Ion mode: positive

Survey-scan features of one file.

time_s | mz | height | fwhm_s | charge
318 | 985.274 | 4.5e2 | 3 | 1
318 | 353.090 | 1.7e2 | 7 | -
318 | 492.132 | 7.4e1 | 3 | -
318 | 331.087 | 7.0e1 | 4 | -
319 | 463.134 | 1.9e2 | 4 | -
320 | 507.119 | 1.2e2 | 4 | -
321 | 113.967 | 7.0e1 | 79 | -
330 | 831.244 | 1.8e2 | 3 | 1
331 | 493.140 | 3.4e2 | 4 | 1
332 | 689.216 | 4.2e2 | 4 | 1
332 | 719.226 | 3.0e2 | 3 | 1
332 | 515.159 | 9.2e1 | 3 | -
338 | 719.231 | 7.0e1 | 4 | -
340 | 801.235 | 1.8e2 | 4 | 1
343 | 689.217 | 4.7e2 | 3 | 1
347 | 411.044 | 4.0e2 | 4 | 1
348 | 579.146 | 8.9e1 | 3 | -
350 | 557.177 | 1.3e2 | 4 | -
356 | 1461.337 | 7.4e1 | 6 | -
368 | 689.217 | 8.9e1 | 6 | -
371 | 113.967 | 7.4e1 | 35 | -
377 | 689.223 | 6.2e1 | 4 | 1
384 | 761.240 | 5.3e2 | 4 | 1
384 | 873.194 | 6.4e1 | 3 | -
384 | 761.236 | 4.9e2 | 5 | 1
384 | 557.173 | 2.6e2 | 3 | -
384 | 796.281 | 8.5e1 | 3 | 1
387 | 141.962 | 7.7e1 | 101 | -
389 | 130.969 | 6.8e1 | 56 | -
412 | 113.967 | 8.8e1 | 301 | -
416 | 128.955 | 7.0e1 | 50 | -
425 | 331.085 | 4.7e2 | 4 | 1
426 | 528.160 | 8.0e1 | 5 | -
426 | 527.158 | 2.8e2 | 5 | 1
429 | 364.138 | 2.2e2 | 4 | -
429 | 275.201 | 6.5e2 | 4 | -
429 | 293.213 | 4.4e2 | 4 | -
429 | 710.381 | 4.2e2 | 3 | 1
429 | 149.136 | 9.0e1 | 4 | 1
429 | 352.229 | 8.4e1 | 3 | -
429 | 385.160 | 7.0e1 | 3 | -
430 | 195.141 | 2.0e2 | 4 | -
430 | 383.159 | 1.2e2 | 4 | -
430 | 266.066 | 8.4e1 | 5 | -
430 | 351.220 | 2.4e2 | 4 | -
432 | 128.954 | 6.3e1 | 47 | -
438 | 527.159 | 1.9e2 | 5 | -
446 | 130.969 | 7.3e1 | 52 | -
455 | 714.410 | 5.4e2 | 4 | 1
455 | 295.231 | 4.5e2 | 4 | 1
455 | 353.235 | 2.8e2 | 4 | -
455 | 307.093 | 1.2e2 | 4 | -
455 | 266.067 | 1.2e2 | 5 | -
455 | 385.173 | 1.1e2 | 4 | -
455 | 719.412 | 8.3e1 | 4 | 1
455 | 387.172 | 8.1e1 | 5 | -
455 | 354.244 | 6.4e1 | 4 | -
455 | 159.120 | 6.2e1 | 4 | -
456 | 277.220 | 3.0e2 | 4 | 1
456 | 195.140 | 2.8e2 | 4 | 1
456 | 149.135 | 1.1e2 | 4 | -
456 | 718.417 | 7.5e1 | 4 | -
456 | 213.154 | 6.9e1 | 4 | -
459 | 141.964 | 7.4e1 | 9 | -
461 | 238.069 | 1.5e2 | 3 | -
462 | 179.144 | 3.4e2 | 4 | 1
462 | 161.133 | 2.8e2 | 4 | 1
462 | 482.240 | 2.3e2 | 3 | -
462 | 483.246 | 1.4e2 | 3 | 1
462 | 197.157 | 1.3e2 | 3 | -
462 | 269.087 | 1.1e2 | 5 | -
462 | 271.090 | 8.7e1 | 3 | -
462 | 279.097 | 1.3e2 | 6 | -
473 | 141.964 | 8.6e1 | 11 | 1
474 | 158.964 | 1.4e2 | 205 | -
477 | 549.314 | 2.5e2 | 5 | 1
477 | 638.251 | 7.6e1 | 2 | -
482 | 141.962 | 9.9e1 | 88 | -
496 | 128.955 | 6.6e1 | 47 | -
507 | 130.970 | 6.6e1 | 65 | -
508 | 158.965 | 1.4e2 | 134 | -
541 | 128.955 | 7.1e1 | 48 | -
547 | 387.184 | 8.3e2 | 4 | 1
547 | 105.072 | 1.2e2 | 4 | -
547 | 418.227 | 1.0e2 | 5 | 1
547 | 409.169 | 9.6e1 | 5 | -
547 | 121.066 | 8.1e1 | 4 | -
547 | 432.246 | 1.9e2 | 6 | 1
547 | 474.257 | 8.0e1 | 5 | -
586 | 141.964 | 8.1e1 | 52 | -
589 | 141.960 | 7.3e1 | 4 | -
619 | 677.389 | 6.6e1 | 5 | -
620 | 694.411 | 1.8e2 | 5 | 1
620 | 730.296 | 1.7e2 | 5 | 1
620 | 705.341 | 7.5e1 | 3 | 2
620 | 335.268 | 7.3e1 | 5 | -
620 | 353.273 | 4.4e2 | 5 | 1
620 | 497.320 | 1.9e2 | 5 | -
620 | 659.375 | 1.7e2 | 5 | 1
620 | 699.367 | 1.6e2 | 5 | 1
620 | 367.152 | 1.2e2 | 5 | 2
620 | 261.229 | 8.6e1 | 5 | -
620 | 366.156 | 6.7e1 | 5 | -
621 | 335.262 | 6.6e1 | 5 | -
627 | 476.285 | 2.8e2 | 4 | -
630 | 520.295 | 1.6e2 | 4 | -
630 | 518.329 | 9.7e2 | 5 | 1
636 | 699.368 | 1.3e2 | 6 | -
636 | 694.411 | 1.7e2 | 5 | 1
636 | 730.299 | 1.5e2 | 6 | 1
637 | 353.274 | 3.5e2 | 6 | 1
637 | 335.263 | 1.3e2 | 5 | -
637 | 261.226 | 7.5e1 | 6 | -
642 | 476.285 | 2.3e2 | 5 | 1
645 | 518.332 | 5.3e2 | 6 | 1
652 | 141.964 | 8.2e1 | 6 | -
653 | 158.965 | 9.6e1 | 89 | -
656 | 141.962 | 7.4e1 | 12 | -
660 | 277.219 | 4.5e2 | 7 | 1
669 | 141.964 | 7.5e1 | 9 | 1
670 | 505.268 | 1.5e2 | 6 | -
670 | 333.247 | 5.5e2 | 7 | -
670 | 505.261 | 1.4e2 | 7 | 1
670 | 487.253 | 1.1e2 | 6 | 1
670 | 558.175 | 6.3e1 | 5 | -
675 | 478.300 | 5.0e2 | 8 | 1
678 | 520.345 | 1.2e3 | 8 | 1
680 | 579.293 | 2.7e2 | 6 | 1
680 | 353.275 | 1.5e2 | 8 | -
680 | 633.216 | 8.9e1 | 4 | -
680 | 635.216 | 8.4e1 | 7 | -
680 | 579.297 | 2.6e2 | 5 | 1
680 | 561.283 | 6.4e1 | 6 | -
684 | 522.290 | 2.0e2 | 6 | 1
690 | 141.962 | 6.7e1 | 12 | -
691 | 478.299 | 4.4e2 | 8 | 1
691 | 521.352 | 2.3e2 | 9 | -
691 | 487.254 | 1.7e2 | 7 | 1
692 | 333.251 | 1.0e2 | 7 | 1
692 | 520.345 | 8.1e2 | 8 | -
693 | 335.264 | 3.0e2 | 7 | 1
693 | 507.282 | 8.6e1 | 6 | -
697 | 353.274 | 1.8e2 | 8 | 1
698 | 579.295 | 8.8e1 | 11 | 1
703 | 337.282 | 1.2e2 | 6 | -
703 | 141.965 | 7.5e1 | 13 | -
704 | 597.313 | 7.4e1 | 6 | 1
707 | 279.236 | 1.1e2 | 6 | -
709 | 279.239 | 1.1e2 | 2 | -
711 | 141.966 | 6.4e1 | 9 | -
724 | 141.963 | 7.0e1 | 6 | -
724 | 484.392 | 6.7e1 | 9 | -
725 | 335.278 | 1.3e2 | 8 | -
725 | 440.365 | 7.5e1 | 9 | -
725 | 379.313 | 7.2e1 | 7 | -
726 | 401.296 | 9.5e1 | 8 | -
726 | 357.269 | 8.2e1 | 8 | 1
727 | 380.339 | 8.6e1 | 10 | -
729 | 496.347 | 4.1e2 | 10 | -
729 | 454.302 | 1.3e2 | 9 | -
730 | 497.350 | 1.2e2 | 10 | -
733 | 522.362 | 1.3e2 | 6 | 1
750 | 522.365 | 8.3e1 | 6 | 1
763 | 139.991 | 6.4e1 | 27 | -
777 | 337.279 | 1.5e2 | 9 | -
783 | 139.990 | 7.7e1 | 18 | -
798 | 337.278 | 6.8e1 | 4 | -
801 | 337.285 | 7.6e1 | 5 | -
803 | 139.991 | 7.9e1 | 17 | -
811 | 184.990 | 6.5e1 | 17 | -
818 | 483.283 | 7.3e1 | 7 | -
820 | 465.270 | 1.8e2 | 7 | -
820 | 311.262 | 4.9e2 | 13 | -
820 | 270.101 | 6.4e1 | 11 | -
821 | 539.200 | 1.1e2 | 10 | 1
821 | 505.264 | 7.5e1 | 8 | -
821 | 447.260 | 1.4e2 | 11 | -
821 | 483.277 | 6.6e1 | 4 | -
822 | 312.268 | 1.2e2 | 14 | -
830 | 184.990 | 6.7e1 | 17 | -
836 | 139.992 | 9.4e1 | 32 | -
846 | 143.967 | 6.6e1 | 8 | -
846 | 111.522 | 6.2e1 | 99 | -
847 | 143.964 | 7.0e1 | 40 | -
853 | 139.991 | 9.1e1 | 24 | -
854 | 111.524 | 6.7e1 | 6 | -
856 | 143.964 | 7.3e1 | 5 | -
881 | 184.988 | 7.2e1 | 22 | -
881 | 637.314 | 7.2e1 | 5 | 1
885 | 447.260 | 1.8e2 | 20 | -
887 | 465.270 | 1.8e2 | 15 | -
888 | 243.890 | 7.5e1 | 16 | -
888 | 539.202 | 6.7e1 | 17 | -
890 | 270.104 | 6.3e1 | 10 | 2
892 | 243.893 | 9.9e1 | 3 | -
894 | 465.271 | 1.2e2 | 5 | -
904 | 143.964 | 1.2e2 | 20 | -
904 | 243.888 | 1.1e2 | 4 | -
904 | 113.018 | 9.4e1 | 49 | -
906 | 243.892 | 1.2e2 | 3 | -
907 | 184.989 | 1.3e2 | 56 | -
907 | 115.968 | 6.2e1 | 16 | -
907 | 139.991 | 2.2e2 | 54 | -
908 | 112.017 | 4.7e2 | 56 | -
909 | 182.968 | 7.0e1 | 17 | -
909 | 111.017 | 8.5e2 | 64 | -
910 | 112.520 | 9.7e1 | 36 | -
910 | 111.524 | 1.5e2 | 50 | -
910 | 143.965 | 1.3e2 | 3 | -
910 | 115.969 | 6.2e1 | 3 | -
911 | 141.984 | 1.2e2 | 10 | -
912 | 243.889 | 1.1e2 | 18 | -
912 | 100.014 | 6.7e1 | 47 | -
913 | 100.510 | 2.7e2 | 52 | -
915 | 140.997 | 9.3e1 | 33 | -
916 | 313.279 | 1.4e2 | 22 | -
917 | 143.963 | 1.3e2 | 31 | -
919 | 507.280 | 1.1e2 | 18 | -
922 | 141.984 | 1.0e2 | 8 | -
926 | 140.997 | 8.5e1 | 26 | -
927 | 243.892 | 9.6e1 | 3 | -
928 | 507.280 | 7.5e1 | 8 | -
930 | 243.890 | 9.9e1 | 19 | -
930 | 141.988 | 9.0e1 | 17 | -
930 | 144.985 | 6.7e1 | 20 | -
931 | 564.556 | 6.2e1 | 5 | -
933 | 566.572 | 6.5e1 | 10 | -
933 | 592.590 | 6.3e1 | 14 | -
935 | 580.588 | 6.6e1 | 18 | 1
937 | 576.550 | 6.5e1 | 5 | -
938 | 550.544 | 6.6e1 | 25 | -
939 | 538.539 | 6.6e1 | 4 | -
940 | 592.582 | 7.2e1 | 7 | -
940 | 550.548 | 7.8e1 | 4 | 1
941 | 384.355 | 1.3e2 | 9 | 1
941 | 338.347 | 3.4e2 | 9 | 1
941 | 406.336 | 2.0e2 | 8 | 1
941 | 339.349 | 9.3e1 | 6 | 1
941 | 606.600 | 6.6e1 | 6 | -
942 | 566.574 | 7.9e1 | 6 | -
942 | 536.525 | 6.7e1 | 11 | -
942 | 554.568 | 6.3e1 | 8 | -
943 | 562.539 | 7.0e1 | 6 | -
944 | 538.542 | 6.4e1 | 3 | -
945 | 592.593 | 8.1e1 | 10 | -
946 | 576.560 | 6.8e1 | 33 | -
947 | 143.964 | 7.6e1 | 12 | -
947 | 540.560 | 6.2e1 | 17 | -
947 | 552.557 | 8.8e1 | 50 | -
947 | 580.591 | 8.5e1 | 20 | -
947 | 602.565 | 6.4e1 | 5 | -
948 | 608.618 | 6.9e1 | 18 | 1
948 | 395.229 | 1.3e2 | 5 | -
948 | 594.604 | 8.1e1 | 12 | -
948 | 596.614 | 6.9e1 | 13 | -
948 | 397.222 | 6.4e1 | 5 | -
949 | 538.546 | 6.8e1 | 8 | 1
949 | 554.572 | 8.4e1 | 23 | -
949 | 564.552 | 7.8e1 | 5 | -
949 | 604.588 | 6.9e1 | 18 | -
950 | 578.574 | 1.0e2 | 35 | 1
950 | 566.571 | 8.5e1 | 11 | -
950 | 590.574 | 7.3e1 | 21 | -
950 | 608.606 | 7.0e1 | 5 | -
950 | 538.537 | 7.0e1 | 9 | -
952 | 576.556 | 6.4e1 | 2 | -
953 | 620.622 | 7.7e1 | 23 | -
953 | 606.608 | 7.1e1 | 28 | -
953 | 562.542 | 6.7e1 | 49 | -
954 | 524.524 | 6.3e1 | 6 | -
954 | 550.541 | 7.4e1 | 30 | -
954 | 184.987 | 7.1e1 | 6 | -
956 | 620.617 | 7.8e1 | 9 | -
956 | 632.618 | 7.0e1 | 21 | -
957 | 606.599 | 9.1e1 | 4 | -
957 | 594.603 | 8.1e1 | 7 | 1
957 | 608.622 | 7.2e1 | 5 | -
957 | 184.990 | 6.8e1 | 15 | -
957 | 618.607 | 6.8e1 | 28 | -
957 | 622.631 | 7.7e1 | 20 | 1
957 | 610.628 | 6.3e1 | 10 | -
958 | 564.558 | 8.6e1 | 15 | -
958 | 143.965 | 6.9e1 | 10 | -
959 | 284.301 | 1.5e2 | 4 | 1
961 | 578.571 | 8.1e1 | 7 | -
962 | 568.592 | 7.5e1 | 15 | -
962 | 310.314 | 5.5e2 | 4 | 1
962 | 592.587 | 9.7e1 | 59 | 1
963 | 566.576 | 8.7e1 | 6 | -
964 | 618.598 | 6.9e1 | 6 | 1
964 | 622.637 | 7.9e1 | 6 | -
964 | 636.648 | 6.9e1 | 8 | -
965 | 582.604 | 7.4e1 | 22 | -
965 | 618.608 | 7.0e1 | 10 | 1
966 | 608.620 | 7.9e1 | 25 | -
968 | 590.567 | 7.2e1 | 13 | -
968 | 606.606 | 8.6e1 | 18 | -
969 | 648.646 | 6.4e1 | 15 | -
969 | 602.575 | 6.3e1 | 10 | -
970 | 338.352 | 9.5e1 | 4 | 1
970 | 576.558 | 7.5e1 | 18 | -
970 | 596.616 | 7.1e1 | 22 | -
971 | 634.638 | 7.3e1 | 23 | -
972 | 336.333 | 1.9e2 | 3 | -
972 | 582.600 | 6.3e1 | 11 | -
973 | 594.595 | 8.5e1 | 4 | -
973 | 338.347 | 7.2e1 | 20 | -
974 | 650.664 | 7.0e1 | 19 | -
974 | 604.590 | 7.9e1 | 13 | -
974 | 632.621 | 7.0e1 | 15 | -
975 | 622.637 | 7.4e1 | 5 | -
975 | 662.664 | 6.7e1 | 12 | -
976 | 566.573 | 8.1e1 | 17 | -
977 | 578.572 | 9.7e1 | 13 | -
978 | 620.615 | 8.7e1 | 9 | -
978 | 594.604 | 8.2e1 | 10 | -
978 | 580.592 | 9.2e1 | 13 | -
978 | 634.632 | 7.2e1 | 13 | -
979 | 568.585 | 8.4e1 | 3 | 1
979 | 618.600 | 7.5e1 | 20 | -
979 | 566.567 | 7.4e1 | 5 | -
981 | 594.607 | 9.2e1 | 7 | 1
981 | 648.643 | 6.7e1 | 7 | -
981 | 620.625 | 7.4e1 | 5 | -
981 | 636.645 | 6.8e1 | 18 | 1
982 | 144.986 | 8.7e1 | 105 | -
982 | 594.601 | 7.6e1 | 11 | -
983 | 606.606 | 9.0e1 | 27 | -
983 | 578.564 | 8.1e1 | 4 | -
984 | 650.664 | 6.5e1 | 5 | -
985 | 564.557 | 8.8e1 | 15 | 1
985 | 622.635 | 8.1e1 | 19 | -
985 | 604.594 | 6.7e1 | 8 | -
985 | 602.568 | 6.2e1 | 10 | -
986 | 610.624 | 6.4e1 | 6 | -
986 | 604.586 | 7.0e1 | 16 | -
987 | 622.626 | 8.2e1 | 20 | 1
989 | 608.622 | 7.5e1 | 3 | -
989 | 576.554 | 6.7e1 | 12 | -
989 | 538.540 | 6.3e1 | 12 | -
990 | 590.573 | 7.1e1 | 25 | -
991 | 564.557 | 7.9e1 | 3 | -
991 | 579.573 | 6.8e1 | 18 | -
992 | 566.568 | 8.2e1 | 4 | -
992 | 646.632 | 6.5e1 | 11 | -
992 | 604.574 | 7.2e1 | 5 | -
992 | 648.647 | 7.1e1 | 15 | -
992 | 568.589 | 6.3e1 | 7 | -
993 | 578.572 | 7.8e1 | 6 | -
996 | 607.605 | 6.6e1 | 3 | -
997 | 101.073 | 1.6e2 | 101 | -
997 | 564.555 | 6.8e1 | 12 | -
999 | 646.635 | 6.4e1 | 13 | -
1000 | 415.289 | 6.5e1 | 4 | -
1000 | 279.168 | 8.0e1 | 5 | -
1000 | 566.568 | 7.5e1 | 12 | -
1000 | 167.038 | 7.3e1 | 3 | -
1001 | 413.270 | 9.9e2 | 4 | 1
1001 | 391.290 | 6.9e2 | 4 | 1
1001 | 803.555 | 2.6e2 | 3 | -
1001 | 149.027 | 2.0e2 | 4 | -
1001 | 429.250 | 8.4e1 | 3 | -
1001 | 594.603 | 7.0e1 | 6 | -
1001 | 436.354 | 7.7e1 | 6 | -
1002 | 371.319 | 8.2e1 | 3 | -
1002 | 393.304 | 3.0e2 | 4 | -
1003 | 596.612 | 7.1e1 | 14 | -
1003 | 632.614 | 6.6e1 | 10 | -
1003 | 650.655 | 6.4e1 | 3 | -
1004 | 578.569 | 7.3e1 | 18 | -
1005 | 550.541 | 6.2e1 | 5 | -
1006 | 580.589 | 8.0e1 | 6 | -
1006 | 594.609 | 7.6e1 | 4 | -
1007 | 620.617 | 7.9e1 | 25 | -
1008 | 582.597 | 7.4e1 | 31 | 1
1011 | 646.623 | 6.8e1 | 4 | -
1011 | 594.600 | 8.4e1 | 5 | -
1012 | 650.662 | 6.6e1 | 12 | -
1013 | 564.553 | 7.0e1 | 8 | -
1013 | 662.665 | 6.6e1 | 3 | -
1014 | 580.590 | 8.4e1 | 6 | -
1014 | 592.578 | 7.7e1 | 6 | -
1016 | 621.607 | 6.3e1 | 6 | -
1017 | 622.631 | 8.6e1 | 16 | -
1017 | 650.651 | 7.0e1 | 4 | -
1021 | 339.342 | 1.5e3 | 3 | -
1021 | 675.686 | 4.8e2 | 3 | 1
1021 | 250.181 | 2.8e2 | 4 | -
1021 | 321.319 | 2.7e2 | 3 | 1
1021 | 340.361 | 2.1e2 | 3 | -
1021 | 338.871 | 2.0e2 | 2 | -
1021 | 228.203 | 1.7e2 | 5 | -
1021 | 266.177 | 1.3e2 | 4 | -
1021 | 312.330 | 1.4e2 | 3 | -
1023 | 632.616 | 8.3e1 | 17 | -
1023 | 595.599 | 6.7e1 | 7 | -
1023 | 610.628 | 9.6e1 | 8 | -
1023 | 646.628 | 8.7e1 | 11 | -
1023 | 554.563 | 7.2e1 | 8 | -
1023 | 576.557 | 7.0e1 | 4 | -
